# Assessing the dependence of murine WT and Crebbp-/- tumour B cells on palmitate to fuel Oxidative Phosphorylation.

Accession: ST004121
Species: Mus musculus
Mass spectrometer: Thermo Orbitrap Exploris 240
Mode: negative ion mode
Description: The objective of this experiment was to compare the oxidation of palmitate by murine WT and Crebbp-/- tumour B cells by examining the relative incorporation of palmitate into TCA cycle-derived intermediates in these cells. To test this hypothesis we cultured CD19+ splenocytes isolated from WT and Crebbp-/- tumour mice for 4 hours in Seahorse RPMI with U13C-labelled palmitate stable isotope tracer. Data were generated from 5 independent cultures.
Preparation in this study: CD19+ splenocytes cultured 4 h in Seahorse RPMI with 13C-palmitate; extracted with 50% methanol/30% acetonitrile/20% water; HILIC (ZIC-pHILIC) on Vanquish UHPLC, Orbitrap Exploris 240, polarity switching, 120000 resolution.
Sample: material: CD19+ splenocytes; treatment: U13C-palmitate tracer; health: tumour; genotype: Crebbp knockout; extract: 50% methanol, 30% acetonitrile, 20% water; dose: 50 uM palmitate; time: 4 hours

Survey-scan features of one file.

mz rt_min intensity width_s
73.030 0.25 5.6e5 10
79.957 0.40 9.4e4 8
106.041 0.43 1.0e5 12
73.030 0.48 5.5e5 10
79.957 0.53 8.5e4 8
73.030 0.57 5.6e5 20
165.058 0.62 1.2e5 8
165.058 0.70 1.2e5 13
106.041 0.76 1.6e5 8
98.025 0.79 5.9e5 20
79.957 0.95 1.0e5 24
194.906 1.08 3.6e5 4
116.929 1.08 3.2e5 5
328.016 1.08 4.7e4 6
83.025 1.11 7.9e4 9
106.041 1.12 3.2e5 6
91.030 1.12 5.3e4 5
98.394 1.14 1.2e5 5
821.535 1.15 1.3e5 6
592.866 1.15 6.8e4 4
856.510 1.15 6.6e4 5
105.046 1.15 3.8e4 9
795.519 1.17 3.1e5 8
769.503 1.17 3.0e5 8
819.519 1.17 2.9e5 8
92.726 1.17 2.6e5 4
797.535 1.17 2.0e5 7
793.503 1.17 1.2e5 13
785.556 1.17 1.1e5 8
417.769 1.17 9.8e4 8
789.587 1.17 9.4e4 5
843.518 1.17 8.2e4 6
845.534 1.17 5.8e4 6
832.514 1.18 5.5e5 8
98.395 1.18 5.4e5 6
771.519 1.18 5.2e5 8
782.498 1.18 3.3e5 8
745.503 1.18 2.8e5 12
881.519 1.18 2.6e5 6
98.507 1.18 2.5e5 7
852.592 1.18 2.4e5 5
781.632 1.18 2.4e5 9
779.626 1.18 1.9e5 7
817.503 1.18 1.6e5 10
83.058 1.18 1.4e5 13
98.171 1.18 1.3e5 6
826.583 1.18 1.2e5 9
393.263 1.18 1.2e5 8
418.777 1.18 1.2e5 9
872.569 1.18 1.2e5 7
723.480 1.18 9.8e4 7
761.555 1.18 9.6e4 6
90.059 1.18 7.9e4 5
719.487 1.18 7.7e4 9
841.503 1.18 6.4e4 7
791.594 1.18 6.2e4 4
98.618 1.18 5.9e4 4
861.550 1.20 6.4e5 8
416.761 1.20 5.9e5 8
833.518 1.20 5.5e5 7
808.514 1.20 4.4e5 8
822.552 1.20 3.7e5 6
784.514 1.20 3.6e5 8
473.283 1.20 2.6e5 17
869.554 1.20 2.0e5 6
850.582 1.20 1.8e5 6
92.838 1.20 1.4e5 7
824.567 1.20 1.2e5 7
87.393 1.20 1.0e5 6
828.590 1.20 9.3e4 4
95.281 1.20 9.2e4 6
710.471 1.20 8.6e4 5
402.745 1.20 6.5e4 5
421.227 1.21 5.1e5 11
758.498 1.21 4.6e5 8
587.385 1.21 2.5e5 11
404.761 1.21 2.2e5 6
871.534 1.21 1.9e5 7
732.482 1.21 1.5e5 12
666.060 1.21 9.9e4 11
381.232 1.21 6.9e4 5
721.503 1.21 6.6e4 5
293.180 1.23 3.0e5 9
379.753 1.23 1.3e5 9
82.946 1.23 1.3e5 17
337.205 1.23 1.3e5 10
849.574 1.23 6.8e4 5
365.342 1.23 5.1e4 5
339.200 1.24 6.2e5 15
681.297 1.24 4.0e5 12
395.244 1.24 3.0e5 11
784.600 1.24 1.4e5 22
397.226 1.24 1.0e5 5
327.233 1.24 8.9e4 7
814.539 1.24 8.8e4 7
799.551 1.24 6.7e4 9
83.170 1.24 5.9e4 8
740.525 1.26 6.4e5 18
753.564 1.26 3.2e5 24
768.547 1.26 2.5e5 22
780.577 1.26 2.5e5 16
392.761 1.26 2.1e5 10
279.164 1.26 1.6e5 8
309.280 1.26 1.1e5 12
307.159 1.26 8.6e4 4
84.724 1.26 8.5e4 8
298.047 1.26 7.9e4 9
250.145 1.28 5.5e5 10
297.153 1.28 5.5e5 11
309.174 1.28 3.1e5 10
299.259 1.28 2.5e5 17
77.477 1.28 2.3e5 11
353.200 1.28 2.0e5 11
837.628 1.28 1.7e5 22
829.579 1.28 1.6e5 21
639.153 1.28 1.6e5 8
77.589 1.28 8.2e4 7
71.067 1.28 7.3e4 4
714.508 1.29 6.7e5 19
149.108 1.29 6.0e5 68
765.528 1.29 5.9e5 19
776.561 1.29 5.2e5 23
854.592 1.29 4.2e5 20
313.079 1.29 3.5e5 11
700.529 1.29 2.3e5 16
726.545 1.29 2.1e5 21
303.233 1.29 1.9e5 8
768.614 1.29 1.6e5 23
509.288 1.29 1.5e5 13
653.302 1.29 1.2e5 11
169.123 1.29 1.2e5 17
641.573 1.29 1.2e5 6
461.160 1.29 9.8e4 12
655.148 1.29 9.5e4 13
209.085 1.31 6.3e5 8
724.530 1.31 4.8e5 17
816.539 1.31 3.7e5 14
702.545 1.31 2.6e5 18
213.186 1.31 2.6e5 12
830.591 1.31 2.6e5 8
401.308 1.31 2.4e5 15
872.598 1.31 2.4e5 19
782.594 1.31 2.2e5 17
840.541 1.31 2.2e5 14
339.327 1.31 1.9e5 12
429.374 1.31 1.9e5 16
886.640 1.31 1.9e5 6
342.135 1.31 1.7e5 16
90.951 1.31 1.3e5 17
744.548 1.31 1.3e5 17
168.989 1.31 1.3e5 5
362.237 1.31 1.2e5 10
300.026 1.31 1.2e5 10
93.618 1.31 9.7e4 13
740.610 1.31 9.7e4 11
740.582 1.31 9.5e4 11
890.555 1.31 9.4e4 7
858.609 1.32 6.3e5 19
203.082 1.32 5.7e5 20
741.606 1.32 3.4e5 15
253.218 1.32 3.0e5 29
279.233 1.32 2.6e5 9
852.575 1.32 2.2e5 17
884.625 1.32 1.7e5 14
311.099 1.32 1.6e5 8
402.294 1.32 1.4e5 13
896.602 1.32 1.3e5 8
585.510 1.32 1.2e5 8
269.280 1.32 9.6e4 7
85.172 1.32 9.5e4 16
115.030 1.34 5.2e5 9
867.559 1.34 4.4e5 16
828.576 1.34 3.9e5 19
778.577 1.34 3.9e5 22
271.228 1.34 3.2e5 12
255.176 1.34 2.8e5 17
855.595 1.34 2.5e5 16
766.599 1.34 2.3e5 17
892.571 1.34 2.3e5 14
805.579 1.34 2.0e5 19
401.327 1.34 1.9e5 15
91.175 1.34 1.7e5 19
293.175 1.34 1.6e5 6
254.103 1.34 1.6e5 21
833.610 1.34 1.0e5 19
299.202 1.34 8.9e4 18
70.816 1.35 7.1e5 16
822.578 1.35 6.7e5 19
714.578 1.35 4.4e5 16
371.280 1.35 4.2e5 12
808.595 1.35 4.1e5 18
255.289 1.35 3.4e5 12
725.532 1.35 2.3e5 21
894.586 1.35 1.9e5 17
418.317 1.35 1.8e5 17
536.505 1.35 1.7e5 12
70.816 1.35 1.5e5 20
762.567 1.35 1.5e5 14
239.129 1.35 1.4e5 12
524.299 1.35 1.3e5 12
796.625 1.35 1.2e5 6
770.620 1.35 1.1e5 24
355.266 1.35 1.1e5 16
811.613 1.35 1.0e5 17
698.558 1.35 1.0e5 12
91.287 1.35 8.7e4 6
93.842 1.35 8.3e4 7
228.205 1.37 6.4e5 16
297.244 1.37 6.0e5 14
255.219 1.37 4.7e5 7
716.524 1.37 4.7e5 22
401.291 1.37 3.5e5 15
834.609 1.37 3.2e5 20
336.327 1.37 2.9e5 16
373.296 1.37 2.8e5 11
255.178 1.37 2.5e5 12
878.592 1.37 2.2e5 18
613.541 1.37 1.9e5 12
806.555 1.37 1.5e5 19
71.067 1.37 1.4e5 6
857.607 1.37 1.3e5 19
349.276 1.37 1.3e5 13
277.145 1.37 1.2e5 17
673.481 1.37 1.2e5 16
552.273 1.37 1.1e5 11
844.628 1.37 7.3e4 12
659.547 1.38 7.4e5 9
836.625 1.38 6.3e5 18
389.291 1.38 5.4e5 12
403.306 1.38 5.3e5 12
171.139 1.38 5.3e5 9
715.609 1.38 4.5e5 10
348.284 1.38 4.0e5 10
417.322 1.38 3.9e5 10
741.528 1.38 3.7e5 17
269.212 1.38 2.9e5 20
284.257 1.38 2.8e5 9
385.178 1.38 2.6e5 10
233.155 1.38 2.5e5 13
240.059 1.38 2.0e5 6
384.312 1.38 2.0e5 11
431.338 1.38 2.0e5 10
599.320 1.38 1.9e5 11
258.241 1.38 1.9e5 17
165.058 1.38 1.6e5 35
729.564 1.38 1.5e5 17
226.929 1.38 1.5e5 18
698.513 1.38 1.3e5 19
644.599 1.38 1.2e5 15
873.602 1.38 1.1e5 16
217.144 1.38 1.1e5 5
224.028 1.38 1.1e5 10
341.306 1.38 1.1e5 5
752.561 1.40 6.8e5 23
284.263 1.40 5.7e5 10
804.575 1.40 3.8e5 17
666.536 1.40 3.7e5 10
373.260 1.40 3.4e5 12
754.562 1.40 3.2e5 17
375.275 1.40 2.9e5 12
400.307 1.40 2.9e5 9
372.275 1.40 2.8e5 11
390.286 1.40 2.8e5 15
712.579 1.40 2.7e5 13
779.580 1.40 2.5e5 16
824.647 1.40 2.4e5 16
356.281 1.40 2.0e5 12
315.254 1.40 1.9e5 12
823.581 1.40 1.7e5 17
742.610 1.40 1.7e5 13
362.267 1.40 1.6e5 16
888.647 1.40 1.6e5 16
764.583 1.40 1.6e5 7
211.134 1.40 1.4e5 6
367.358 1.40 9.8e4 14
95.025 1.40 8.5e4 32
224.057 1.40 8.3e4 6
279.124 1.41 6.8e5 12
826.663 1.41 4.0e5 19
810.609 1.41 3.0e5 18
297.280 1.41 2.8e5 13
795.668 1.41 1.6e5 14
247.137 1.41 1.5e5 16
355.168 1.41 1.5e5 6
213.150 1.41 1.3e5 11
874.672 1.41 1.1e5 17
365.246 1.43 6.0e5 14
795.558 1.43 3.3e5 18
283.279 1.43 2.6e5 15
728.560 1.43 2.3e5 21
373.277 1.43 2.2e5 18
283.330 1.43 2.1e5 12
684.547 1.43 2.0e5 15
688.492 1.43 1.5e5 17
199.134 1.43 1.3e5 11
155.108 1.43 1.1e5 18
461.160 1.43 1.0e5 12
119.035 1.43 9.6e4 6
419.320 1.43 8.9e4 11
480.309 1.44 4.5e5 12
255.248 1.44 4.4e5 8
255.217 1.44 2.8e5 12
464.315 1.44 2.2e5 10
284.278 1.44 1.4e5 7
832.607 1.44 1.2e5 24
524.278 1.44 1.1e5 6
838.631 1.44 1.1e5 14
849.604 1.44 1.1e5 21
694.568 1.46 5.5e5 13
452.278 1.46 4.4e5 9
722.599 1.46 2.9e5 13
283.282 1.46 2.0e5 13
571.345 1.46 1.7e5 8
167.038 1.46 1.6e5 9
583.345 1.46 1.5e5 9
72.009 1.46 1.0e5 34
201.123 1.46 9.5e4 5
395.275 1.47 4.2e5 16
437.267 1.47 3.2e5 12
166.040 1.47 2.2e5 6
460.328 1.47 1.7e5 5
779.614 1.47 1.5e5 12
149.010 1.47 1.2e5 6
127.040 1.47 1.0e5 39
703.548 1.47 9.6e4 7
255.245 1.49 4.8e5 12
242.176 1.49 3.8e5 5
436.283 1.49 3.0e5 9
149.046 1.49 1.3e5 300
167.108 1.49 1.2e5 25
568.362 1.49 1.1e5 8
481.247 1.49 1.1e5 7
275.093 1.49 9.3e4 5
409.236 1.51 6.0e5 9
582.341 1.51 5.1e5 9
570.341 1.51 4.6e5 10
386.182 1.51 2.9e5 16
429.195 1.51 2.7e5 16
143.108 1.51 2.6e5 10
438.299 1.51 2.5e5 9
185.118 1.51 2.2e5 10
135.971 1.51 1.9e5 24
435.252 1.51 1.9e5 9
540.331 1.51 1.7e5 8
481.313 1.51 1.5e5 11
127.076 1.51 1.4e5 13
542.310 1.51 1.3e5 6
457.226 1.51 1.3e5 16
239.112 1.51 1.2e5 7
99.009 1.51 9.5e4 8
90.019 1.51 8.4e4 51
211.098 1.51 6.2e4 14
482.254 1.52 2.0e5 13
129.092 1.52 1.7e5 9
871.654 1.52 1.5e5 19
494.325 1.52 1.0e5 5
177.092 1.52 9.3e4 9
542.346 1.54 2.8e5 7
848.597 1.54 2.3e5 24
572.379 1.54 2.0e5 8
74.025 1.54 1.9e5 24
325.156 1.54 1.4e5 25
97.041 1.54 7.5e4 46
140.025 1.55 3.5e5 50
341.281 1.55 2.7e5 5
239.093 1.55 1.1e5 11
141.092 1.55 1.0e5 16
214.135 1.55 9.4e4 9
194.119 1.55 9.0e4 9
241.145 1.57 3.9e5 4
226.108 1.57 3.4e5 6
115.076 1.57 3.4e5 5
213.077 1.57 3.2e5 6
241.072 1.57 2.8e5 5
157.087 1.57 2.7e5 4
269.103 1.57 2.1e5 9
225.077 1.57 1.8e5 5
143.071 1.57 1.8e5 12
307.166 1.57 1.5e5 17
183.102 1.57 1.5e5 11
227.129 1.57 1.4e5 16
169.087 1.57 1.3e5 6
213.113 1.57 1.3e5 8
316.140 1.57 1.1e5 4
113.061 1.57 1.1e5 9
326.125 1.57 7.9e4 9
201.113 1.57 7.4e4 9
283.119 1.57 6.6e4 8
210.114 1.57 6.3e4 6
196.098 1.57 5.9e4 12
196.061 1.57 5.8e4 8
129.056 1.58 5.6e5 5
541.391 1.58 4.0e5 4
171.066 1.58 3.7e5 14
296.114 1.58 3.5e5 4
215.056 1.58 3.0e5 16
227.092 1.58 2.9e5 14
243.087 1.58 2.8e5 13
199.098 1.58 2.5e5 8
327.109 1.58 2.3e5 3
